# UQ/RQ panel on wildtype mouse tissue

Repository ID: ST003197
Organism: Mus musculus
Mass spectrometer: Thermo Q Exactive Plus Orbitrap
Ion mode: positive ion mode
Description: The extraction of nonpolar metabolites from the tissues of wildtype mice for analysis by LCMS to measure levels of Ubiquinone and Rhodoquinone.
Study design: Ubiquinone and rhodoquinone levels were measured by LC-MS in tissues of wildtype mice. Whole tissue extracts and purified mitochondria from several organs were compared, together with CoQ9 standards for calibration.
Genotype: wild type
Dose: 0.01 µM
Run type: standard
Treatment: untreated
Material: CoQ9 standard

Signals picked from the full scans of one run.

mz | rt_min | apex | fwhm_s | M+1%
689.5 | 9.00 | 9.1e3 | 2 | -
782.6 | 9.00 | 9.2e3 | 4 | -
668.6 | 9.01 | 2.6e4 | 2 | -
857.7 | 9.01 | 2.0e4 | 2 | -
772.6 | 9.01 | 9.5e3 | 5 | -
844.7 | 9.01 | 8.5e3 | 7 | -
771.5 | 9.01 | 1.1e4 | 1 | -
833.6 | 9.01 | 1.0e4 | 8 | -
638.6 | 9.01 | 1.7e4 | 2 | -
838.6 | 9.01 | 1.5e4 | 5 | -
829.6 | 9.01 | 1.2e4 | 4 | -
618.6 | 9.01 | 1.0e4 | 1 | -
617.5 | 9.01 | 1.1e4 | 7 | -
807.6 | 9.01 | 9.0e3 | 4 | -
771.6 | 9.01 | 8.9e3 | 2 | -
697.6 | 9.02 | 1.3e4 | 2 | -
744.6 | 9.02 | 1.1e4 | 6 | -
656.5 | 9.02 | 8.7e3 | 1 | -
934.9 | 9.02 | 1.1e4 | 13 | -
634.5 | 9.02 | 3.8e4 | 16 | -
668.6 | 9.02 | 2.9e4 | 1 | -
689.5 | 9.03 | 1.0e4 | 3 | -
697.6 | 9.03 | 1.1e4 | 1 | -
628.5 | 9.04 | 2.2e4 | 3 | -
611.6 | 9.04 | 9.8e3 | 1 | -
817.6 | 9.04 | 9.2e3 | 3 | -
661.5 | 9.04 | 1.3e4 | 6 | -
789.9 | 9.04 | 9.6e3 | 48 | -
772.6 | 9.04 | 9.0e3 | 4 | -
743.5 | 9.04 | 9.0e3 | 1 | -
755.6 | 9.04 | 1.2e4 | 4 | -
613.6 | 9.05 | 2.8e4 | 2 | -
610.6 | 9.05 | 2.5e4 | 2 | -
943.7 | 9.05 | 2.2e4 | 3 | -
857.7 | 9.05 | 2.1e4 | 6 | -
843.7 | 9.05 | 1.5e4 | 5 | -
657.5 | 9.05 | 1.4e4 | 2 | -
879.8 | 9.05 | 1.2e4 | 2 | -
815.6 | 9.05 | 1.2e4 | 2 | -
656.5 | 9.05 | 1.1e4 | 2 | -
714.7 | 9.05 | 1.1e4 | 2 | -
959.7 | 9.05 | 1.1e4 | 20 | -
684.4 | 9.05 | 8.9e3 | 4 | -
757.6 | 9.05 | 1.2e4 | 3 | -
659.5 | 9.05 | 1.1e4 | 1 | -
770.6 | 9.05 | 9.3e3 | 6 | -
642.5 | 9.05 | 1.4e4 | 10 | -
771.6 | 9.05 | 1.1e4 | 2 | -
668.6 | 9.05 | 2.6e4 | 1 | -
610.2 | 9.05 | 8.6e3 | 11 | -
657.5 | 9.06 | 1.4e4 | 1 | -
601.5 | 9.06 | 1.2e4 | 2 | -
901.7 | 9.06 | 1.9e4 | 5 | 83
858.7 | 9.06 | 1.9e4 | 11 | -
629.5 | 9.06 | 1.9e4 | 2 | -
600.6 | 9.06 | 1.7e4 | 4 | -
714.7 | 9.06 | 1.5e4 | 1 | -
641.4 | 9.06 | 1.3e4 | 4 | -
829.6 | 9.06 | 1.2e4 | 2 | -
828.6 | 9.06 | 1.1e4 | 4 | -
771.6 | 9.06 | 1.1e4 | 2 | -
659.5 | 9.06 | 1.1e4 | 1 | -
704.5 | 9.06 | 1.0e4 | 2 | -
698.8 | 9.06 | 9.8e3 | 4 | -
766.8 | 9.06 | 9.7e3 | 5 | -
646.8 | 9.07 | 1.4e4 | 3 | -
840.7 | 9.07 | 1.3e4 | 10 | -
843.7 | 9.07 | 1.0e4 | 1 | -
846.6 | 9.07 | 9.6e3 | 2 | -
610.6 | 9.07 | 2.3e4 | 2 | -
943.7 | 9.07 | 1.8e4 | 3 | -
662.7 | 9.07 | 1.1e4 | 2 | -
620.4 | 9.08 | 3.4e4 | 1 | -
697.6 | 9.08 | 1.0e4 | 2 | -
638.6 | 9.08 | 1.7e4 | 2 | -
691.5 | 9.08 | 1.4e4 | 1 | -
668.6 | 9.08 | 3.0e4 | 1 | -
661.5 | 9.08 | 1.3e4 | 3 | -
877.7 | 9.09 | 1.1e4 | 4 | -
888.7 | 9.09 | 1.1e4 | 3 | -
697.6 | 9.09 | 9.9e3 | 1 | -
757.6 | 9.09 | 1.1e4 | 5 | -
735.5 | 9.09 | 1.2e4 | 8 | -
656.5 | 9.09 | 8.6e3 | 1 | -
638.6 | 9.10 | 1.8e4 | 1 | -
678.6 | 9.10 | 2.6e4 | 1 | -
948.7 | 9.10 | 9.9e3 | 11 | -
697.6 | 9.11 | 1.2e4 | 3 | -
815.6 | 9.11 | 1.1e4 | 3 | -
771.6 | 9.11 | 1.1e4 | 3 | -
641.4 | 9.11 | 9.6e3 | 2 | -
684.4 | 9.11 | 8.6e3 | 4 | -
668.6 | 9.11 | 2.9e4 | 2 | -
610.6 | 9.11 | 2.3e4 | 2 | -
628.5 | 9.11 | 1.9e4 | 2 | -
704.5 | 9.11 | 9.7e3 | 3 | -
656.5 | 9.11 | 8.7e3 | 1 | -
613.6 | 9.11 | 2.7e4 | 1 | -
743.5 | 9.12 | 8.8e3 | 2 | -
661.5 | 9.12 | 1.1e4 | 4 | -
807.6 | 9.12 | 9.2e3 | 6 | -
656.5 | 9.12 | 9.2e3 | 2 | -
832.6 | 9.13 | 1.2e4 | 4 | -
638.6 | 9.13 | 1.8e4 | 2 | -
614.8 | 9.13 | 1.2e4 | 2 | -
680.5 | 9.13 | 5.1e4 | 1 | -
662.7 | 9.13 | 1.2e4 | 3 | -
613.6 | 9.14 | 2.9e4 | 1 | -
668.6 | 9.14 | 2.9e4 | 3 | -
657.5 | 9.14 | 1.6e4 | 2 | -
888.7 | 9.14 | 1.5e4 | 5 | -
829.6 | 9.14 | 1.2e4 | 1 | -
699.4 | 9.14 | 1.0e4 | 5 | -
698.8 | 9.14 | 9.1e3 | 3 | -
873.7 | 9.14 | 8.7e3 | 1 | -
630.6 | 9.14 | 2.8e4 | 5 | -
610.6 | 9.14 | 2.4e4 | 3 | -
841.7 | 9.14 | 2.3e4 | 40 | -
857.7 | 9.14 | 2.2e4 | 2 | -
632.6 | 9.14 | 2.1e4 | 6 | -
629.5 | 9.14 | 1.7e4 | 8 | -
952.7 | 9.14 | 1.7e4 | 3 | -
877.7 | 9.14 | 1.3e4 | 1 | -
843.7 | 9.14 | 1.2e4 | 5 | -
618.6 | 9.14 | 1.1e4 | 1 | -
745.6 | 9.14 | 1.1e4 | 2 | -
684.4 | 9.14 | 9.5e3 | 2 | -
689.5 | 9.14 | 9.2e3 | 2 | -
968.7 | 9.14 | 8.9e3 | 1 | -
620.4 | 9.15 | 4.0e4 | 15 | -
696.7 | 9.15 | 2.2e4 | 3 | -
659.5 | 9.15 | 1.5e4 | 2 | -
757.6 | 9.15 | 1.2e4 | 3 | -
662.7 | 9.15 | 8.9e3 | 1 | -
854.6 | 9.15 | 9.0e3 | 5 | -
704.5 | 9.15 | 8.6e3 | 2 | -
875.7 | 9.15 | 8.5e3 | 2 | -
959.7 | 9.15 | 1.3e4 | 4 | -
611.6 | 9.15 | 1.2e4 | 2 | -
771.6 | 9.15 | 1.2e4 | 2 | -
714.7 | 9.15 | 1.1e4 | 2 | -
639.6 | 9.15 | 1.1e4 | 1 | -
971.7 | 9.15 | 1.1e4 | 5 | -
652.4 | 9.15 | 1.0e4 | 12 | -
730.7 | 9.15 | 9.8e3 | 12 | -
798.6 | 9.15 | 8.7e3 | 8 | -
782.7 | 9.15 | 8.6e3 | 7 | -
943.7 | 9.15 | 1.9e4 | 4 | -
646.8 | 9.15 | 1.5e4 | 2 | -
815.6 | 9.15 | 1.3e4 | 2 | -
877.7 | 9.15 | 9.7e3 | 3 | -
696.7 | 9.16 | 2.1e4 | 2 | 50
657.5 | 9.16 | 1.3e4 | 1 | -
829.6 | 9.16 | 1.1e4 | 1 | -
833.6 | 9.16 | 8.9e3 | 3 | -
628.5 | 9.16 | 2.2e4 | 2 | -
641.4 | 9.16 | 1.6e4 | 3 | -
845.6 | 9.16 | 1.0e4 | 8 | -
610.6 | 9.16 | 2.2e4 | 2 | -
804.6 | 9.16 | 8.8e3 | 3 | -
638.6 | 9.17 | 1.7e4 | 3 | -
857.7 | 9.17 | 1.7e4 | 1 | -
646.8 | 9.17 | 1.4e4 | 1 | -
698.8 | 9.17 | 1.3e4 | 1 | -
731.5 | 9.17 | 9.3e3 | 8 | -
665.5 | 9.17 | 3.2e4 | 33 | -
614.7 | 9.17 | 3.2e4 | 0 | -
657.5 | 9.17 | 1.4e4 | 1 | -
843.7 | 9.17 | 1.1e4 | 3 | -
618.6 | 9.17 | 8.9e3 | 1 | -
704.5 | 9.17 | 8.6e3 | 3 | -
642.5 | 9.18 | 1.4e4 | 2 | 57
611.6 | 9.18 | 9.9e3 | 3 | -
873.7 | 9.18 | 9.0e3 | 5 | -
610.2 | 9.18 | 8.5e3 | 2 | -
641.4 | 9.18 | 1.5e4 | 1 | -
661.5 | 9.19 | 1.2e4 | 10 | -
657.5 | 9.19 | 1.1e4 | 1 | -
696.6 | 9.19 | 1.8e4 | 1 | -
684.4 | 9.19 | 8.7e3 | 5 | -
943.7 | 9.19 | 1.8e4 | 2 | -
714.7 | 9.19 | 9.1e3 | 3 | -
698.8 | 9.19 | 8.7e3 | 1 | -
618.6 | 9.19 | 8.6e3 | 1 | -
857.7 | 9.20 | 1.9e4 | 1 | -
657.5 | 9.20 | 1.4e4 | 2 | -
791.6 | 9.20 | 9.6e3 | 1 | -
638.6 | 9.20 | 1.8e4 | 2 | -
805.6 | 9.20 | 8.5e3 | 1 | -
771.6 | 9.20 | 1.3e4 | 3 | -
610.6 | 9.20 | 2.2e4 | 1 | -
696.7 | 9.20 | 2.1e4 | 4 | 46
641.3 | 9.20 | 1.1e4 | 3 | -
601.5 | 9.20 | 1.0e4 | 1 | -
829.6 | 9.20 | 1.0e4 | 2 | -
656.5 | 9.20 | 1.0e4 | 2 | -
698.8 | 9.20 | 9.9e3 | 1 | -
701.5 | 9.20 | 9.0e3 | 6 | -
628.5 | 9.21 | 2.0e4 | 2 | -
646.8 | 9.21 | 1.4e4 | 5 | -
668.6 | 9.21 | 2.7e4 | 4 | -
613.5 | 9.21 | 1.5e4 | 1 | -
899.7 | 9.21 | 2.0e4 | 3 | -
733.5 | 9.21 | 1.2e4 | 11 | -
697.6 | 9.21 | 9.4e3 | 1 | -
779.6 | 9.21 | 8.7e3 | 3 | -
628.5 | 9.22 | 2.1e4 | 3 | -
877.7 | 9.22 | 1.1e4 | 6 | -
857.7 | 9.23 | 2.1e4 | 5 | -
638.6 | 9.23 | 1.5e4 | 1 | -
642.5 | 9.23 | 1.3e4 | 2 | -
601.5 | 9.23 | 1.1e4 | 3 | -
662.7 | 9.23 | 1.1e4 | 3 | -
757.6 | 9.23 | 1.0e4 | 4 | -
698.8 | 9.23 | 9.2e3 | 2 | -
610.6 | 9.23 | 2.1e4 | 3 | -
782.6 | 9.23 | 1.0e4 | 2 | -
719.5 | 9.23 | 9.5e3 | 11 | -
610.2 | 9.23 | 8.5e3 | 6 | -
888.7 | 9.23 | 1.1e4 | 7 | -
638.6 | 9.24 | 1.5e4 | 1 | 59
617.5 | 9.24 | 1.3e4 | 1 | -
877.7 | 9.24 | 1.1e4 | 1 | -
659.5 | 9.24 | 1.0e4 | 1 | -
641.4 | 9.24 | 1.2e4 | 3 | -
645.5 | 9.24 | 1.1e4 | 2 | -
703.5 | 9.24 | 8.8e3 | 2 | -
662.7 | 9.24 | 9.6e3 | 1 | -
771.6 | 9.25 | 1.2e4 | 2 | -
831.6 | 9.25 | 8.9e3 | 6 | -
757.5 | 9.25 | 1.2e4 | 3 | -
659.5 | 9.25 | 1.1e4 | 1 | -
829.6 | 9.25 | 9.4e3 | 3 | -
697.6 | 9.25 | 9.2e3 | 1 | -
657.5 | 9.26 | 1.3e4 | 2 | -
698.8 | 9.26 | 1.0e4 | 1 | -
704.5 | 9.26 | 8.4e3 | 4 | -
656.5 | 9.26 | 9.4e3 | 1 | -
659.5 | 9.26 | 1.2e4 | 3 | -
703.5 | 9.26 | 8.5e3 | 3 | -
668.6 | 9.27 | 2.8e4 | 2 | -
642.5 | 9.27 | 1.5e4 | 3 | -
610.6 | 9.27 | 2.1e4 | 3 | 51
628.5 | 9.27 | 2.2e4 | 1 | -
843.7 | 9.27 | 1.3e4 | 6 | -
828.6 | 9.27 | 1.1e4 | 3 | -
714.7 | 9.27 | 8.9e3 | 3 | -
696.6 | 9.27 | 1.8e4 | 2 | -
657.5 | 9.27 | 1.5e4 | 1 | -
766.7 | 9.27 | 1.5e4 | 1 | -
638.6 | 9.28 | 1.7e4 | 3 | -
719.5 | 9.28 | 1.1e4 | 1 | -
668.6 | 9.29 | 2.8e4 | 2 | -
641.4 | 9.29 | 9.0e3 | 2 | -
614.8 | 9.29 | 1.2e4 | 4 | -
697.6 | 9.29 | 1.0e4 | 2 | -
877.7 | 9.29 | 9.8e3 | 2 | -
662.6 | 9.29 | 8.9e3 | 1 | -
641.4 | 9.30 | 1.5e4 | 2 | -
657.5 | 9.30 | 1.3e4 | 1 | -
698.8 | 9.30 | 1.2e4 | 2 | -
975.8 | 9.30 | 9.1e3 | 2 | -
771.6 | 9.30 | 9.7e3 | 3 | -
668.6 | 9.30 | 2.4e4 | 1 | -
629.5 | 9.31 | 2.0e4 | 8 | -
610.6 | 9.31 | 1.8e4 | 2 | -
850.7 | 9.31 | 8.7e3 | 4 | -
618.6 | 9.31 | 8.6e3 | 2 | -
922.7 | 9.31 | 5.3e4 | 205 | -
898.8 | 9.31 | 4.2e4 | 56 | -
889.7 | 9.31 | 3.8e4 | 21 | -
613.6 | 9.31 | 3.1e4 | 6 | -
787.6 | 9.31 | 2.4e4 | 36 | -
857.7 | 9.31 | 2.3e4 | 2 | -
943.7 | 9.31 | 2.0e4 | 9 | -
947.7 | 9.31 | 1.9e4 | 3 | -
646.8 | 9.31 | 1.6e4 | 2 | -
769.6 | 9.31 | 1.4e4 | 1 | -
877.7 | 9.31 | 1.2e4 | 1 | -
829.6 | 9.31 | 1.1e4 | 6 | -
757.6 | 9.31 | 1.1e4 | 2 | -
771.6 | 9.31 | 1.1e4 | 2 | -
888.7 | 9.31 | 1.1e4 | 4 | -
682.8 | 9.31 | 9.7e3 | 1 | -
845.6 | 9.31 | 9.1e3 | 4 | -
852.7 | 9.31 | 9.1e3 | 5 | -
964.7 | 9.31 | 8.7e3 | 2 | -
826.6 | 9.31 | 8.7e3 | 13 | -
668.6 | 9.32 | 2.7e4 | 1 | -
657.5 | 9.32 | 1.3e4 | 1 | -
714.6 | 9.32 | 9.4e3 | 4 | -
790.6 | 9.32 | 9.0e3 | 1 | -
662.7 | 9.32 | 8.9e3 | 2 | 62
690.5 | 9.32 | 1.1e4 | 1 | -
697.6 | 9.32 | 1.0e4 | 1 | -
877.7 | 9.32 | 9.5e3 | 2 | 83
656.5 | 9.32 | 9.3e3 | 3 | -
960.7 | 9.33 | 9.0e3 | 2 | -
704.5 | 9.33 | 9.0e3 | 3 | -
638.6 | 9.33 | 1.7e4 | 2 | -
641.4 | 9.33 | 1.2e4 | 2 | -
714.7 | 9.33 | 1.0e4 | 3 | -
853.7 | 9.33 | 9.0e3 | 1 | -
791.6 | 9.33 | 9.2e3 | 4 | -
697.6 | 9.34 | 1.2e4 | 1 | -
659.5 | 9.34 | 1.1e4 | 1 | -
641.4 | 9.34 | 1.0e4 | 2 | -
644.5 | 9.34 | 2.3e4 | 37 | -
668.6 | 9.34 | 2.7e4 | 1 | -
620.4 | 9.34 | 4.0e4 | 1 | -
766.6 | 9.35 | 1.6e4 | 1 | -
661.5 | 9.35 | 1.1e4 | 3 | -
877.7 | 9.35 | 1.0e4 | 3 | -
682.8 | 9.35 | 8.9e3 | 3 | -
618.6 | 9.35 | 8.5e3 | 2 | 53
610.6 | 9.35 | 2.4e4 | 1 | -
646.8 | 9.35 | 1.4e4 | 2 | -
757.6 | 9.35 | 1.2e4 | 2 | -
771.6 | 9.35 | 1.1e4 | 3 | -
659.5 | 9.35 | 1.1e4 | 2 | -
668.6 | 9.35 | 2.5e4 | 1 | -
857.7 | 9.35 | 2.3e4 | 2 | -
628.5 | 9.35 | 2.2e4 | 3 | -
943.7 | 9.35 | 2.1e4 | 2 | -
638.6 | 9.35 | 1.5e4 | 1 | 56
843.7 | 9.35 | 1.4e4 | 5 | -
874.7 | 9.35 | 9.1e3 | 2 | -
642.5 | 9.35 | 1.4e4 | 4 | -
857.7 | 9.36 | 2.1e4 | 1 | -
602.6 | 9.36 | 9.8e3 | 1 | -
848.6 | 9.36 | 8.7e3 | 4 | -
733.5 | 9.36 | 1.1e4 | 4 | -
846.6 | 9.36 | 9.2e3 | 4 | -
610.6 | 9.36 | 2.0e4 | 1 | -
717.5 | 9.36 | 1.0e4 | 13 | -
620.4 | 9.37 | 4.1e4 | 7 | -
766.5 | 9.37 | 2.2e4 | 11 | -
628.5 | 9.37 | 1.9e4 | 1 | -
646.7 | 9.37 | 1.0e4 | 1 | -
703.4 | 9.37 | 2.8e4 | 11 | 33
773.6 | 9.37 | 1.9e4 | 2 | -
714.7 | 9.37 | 1.2e4 | 2 | -
662.7 | 9.37 | 1.1e4 | 1 | -
873.7 | 9.37 | 9.8e3 | 5 | -
656.5 | 9.37 | 8.6e3 | 2 | -
646.6 | 9.37 | 1.4e4 | 1 | -
771.6 | 9.37 | 1.1e4 | 1 | -
698.8 | 9.37 | 1.1e4 | 3 | -
641.3 | 9.37 | 1.1e4 | 3 | -
877.7 | 9.37 | 9.9e3 | 3 | -
834.6 | 9.37 | 9.3e3 | 7 | -
688.5 | 9.37 | 1.9e4 | 21 | -
696.6 | 9.38 | 2.1e4 | 5 | 44
857.6 | 9.38 | 2.0e4 | 1 | -
961.7 | 9.38 | 1.3e4 | 13 | -
662.7 | 9.38 | 1.2e4 | 4 | -
791.6 | 9.38 | 1.0e4 | 7 | -
757.6 | 9.38 | 1.0e4 | 2 | -
668.6 | 9.38 | 2.6e4 | 1 | -
751.5 | 9.39 | 1.6e4 | 21 | -
638.6 | 9.39 | 1.7e4 | 2 | -
659.5 | 9.39 | 1.2e4 | 2 | -
628.5 | 9.39 | 2.1e4 | 3 | -
689.5 | 9.39 | 1.0e4 | 2 | -
771.6 | 9.39 | 9.0e3 | 2 | -
610.6 | 9.40 | 1.9e4 | 2 | 50
646.8 | 9.40 | 1.6e4 | 2 | -
857.7 | 9.40 | 2.2e4 | 2 | -
696.6 | 9.40 | 2.1e4 | 1 | -
698.8 | 9.40 | 1.2e4 | 2 | -
661.5 | 9.41 | 1.2e4 | 4 | -
632.6 | 9.41 | 1.6e4 | 12 | -
641.4 | 9.41 | 1.3e4 | 2 | -
744.6 | 9.41 | 9.9e3 | 24 | -
850.7 | 9.41 | 8.6e3 | 5 | -
714.7 | 9.41 | 8.5e3 | 1 | -
943.7 | 9.41 | 1.8e4 | 3 | -
638.6 | 9.41 | 1.4e4 | 2 | -
829.6 | 9.41 | 1.1e4 | 2 | -
843.7 | 9.42 | 1.4e4 | 3 | -
879.7 | 9.42 | 1.3e4 | 2 | -
646.8 | 9.42 | 1.3e4 | 1 | -
771.6 | 9.42 | 1.0e4 | 2 | -
704.5 | 9.42 | 9.4e3 | 2 | -
641.4 | 9.42 | 1.3e4 | 4 | -
610.6 | 9.42 | 2.1e4 | 1 | -
668.6 | 9.43 | 2.6e4 | 2 | -
628.5 | 9.43 | 2.3e4 | 3 | -
857.7 | 9.43 | 2.1e4 | 2 | -
697.6 | 9.43 | 1.3e4 | 2 | -
714.7 | 9.43 | 1.3e4 | 1 | -
682.8 | 9.43 | 8.9e3 | 1 | -
798.7 | 9.43 | 8.9e3 | 3 | -
807.6 | 9.43 | 8.8e3 | 1 | -
696.7 | 9.44 | 1.8e4 | 2 | 57
657.5 | 9.44 | 1.4e4 | 3 | -
767.5 | 9.44 | 1.3e4 | 4 | -
841.7 | 9.44 | 2.3e4 | 31 | -
610.6 | 9.44 | 2.3e4 | 7 | -
716.6 | 9.44 | 1.6e4 | 36 | -
